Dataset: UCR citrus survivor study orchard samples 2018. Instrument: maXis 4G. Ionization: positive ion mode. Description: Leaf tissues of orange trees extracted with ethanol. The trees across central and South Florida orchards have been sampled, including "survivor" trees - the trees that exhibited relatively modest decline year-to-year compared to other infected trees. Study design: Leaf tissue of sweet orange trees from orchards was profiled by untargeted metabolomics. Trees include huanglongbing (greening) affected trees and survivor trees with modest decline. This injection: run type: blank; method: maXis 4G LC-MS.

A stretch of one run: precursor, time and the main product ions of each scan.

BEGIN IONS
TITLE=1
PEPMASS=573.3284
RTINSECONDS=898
363.256 3
363.047 3
361.055 4
349.145 24
347.026 9
346.248 10
346.030 3
345.240 100
331.223 3
329.017 4
261.174 4
244.175 3
243.172 15
213.055 8
183.098 6
133.102 3
125.056 5
81.030 4
END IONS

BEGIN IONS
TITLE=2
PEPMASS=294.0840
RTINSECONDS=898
281.971 7
281.092 7
274.057 34
265.052 85
259.096 8
256.044 33
252.068 9
251.068 100
251.038 9
243.071 9
229.084 16
215.068 8
214.057 22
213.055 19
198.064 7
185.063 10
129.069 8
128.063 13
END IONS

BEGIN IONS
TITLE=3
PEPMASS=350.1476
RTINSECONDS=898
350.144 100
345.030 17
326.843 16
325.105 26
320.097 21
312.150 19
311.148 15
272.843 24
260.888 16
243.063 16
231.013 21
229.085 29
228.078 48
213.055 74
201.095 18
156.885 17
151.954 16
146.865 17
END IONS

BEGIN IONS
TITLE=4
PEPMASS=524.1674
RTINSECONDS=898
472.472 7
468.270 7
396.121 8
371.113 12
299.083 14
287.798 8
286.316 8
282.080 14
281.079 75
267.102 26
267.031 10
266.088 12
265.084 100
259.103 11
229.088 16
213.060 10
175.041 11
163.152 9
END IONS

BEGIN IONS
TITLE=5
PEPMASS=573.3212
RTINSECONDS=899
364.030 3
362.027 3
361.038 3
349.143 36
347.017 5
346.244 23
345.242 100
345.050 3
343.223 4
274.998 3
261.178 3
251.066 6
243.171 14
229.089 6
228.079 6
213.055 21
125.057 5
81.032 8
END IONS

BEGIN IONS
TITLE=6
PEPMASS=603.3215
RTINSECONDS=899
491.147 22
395.109 9
386.114 7
378.038 9
349.139 23
346.241 29
345.241 100
290.083 10
281.077 10
244.181 8
243.173 19
243.068 9
229.086 9
228.079 14
214.060 14
213.055 46
125.056 7
81.030 7
END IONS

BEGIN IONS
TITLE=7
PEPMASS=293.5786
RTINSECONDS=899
290.891 5
289.064 8
280.059 10
274.058 10
273.063 4
269.082 19
265.048 8
252.073 21
251.068 100
243.065 7
229.087 6
227.073 4
214.059 6
213.055 33
187.078 5
183.081 4
182.073 7
175.036 6
END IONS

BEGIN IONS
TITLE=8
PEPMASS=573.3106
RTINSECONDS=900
571.098 6
502.404 2
379.078 3
366.017 2
363.244 3
349.144 19
347.250 4
346.246 17
345.241 100
298.999 2
258.091 2
251.065 6
243.173 22
214.059 3
213.050 4
203.183 3
163.156 3
125.058 5
END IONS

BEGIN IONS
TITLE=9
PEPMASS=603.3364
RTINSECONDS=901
491.151 11
379.008 7
377.214 5
374.010 7
372.124 8
349.140 34
346.246 13
345.242 100
281.076 6
244.178 13
243.173 18
243.104 6
229.085 6
228.078 16
214.057 10
213.054 47
185.054 7
183.102 7
END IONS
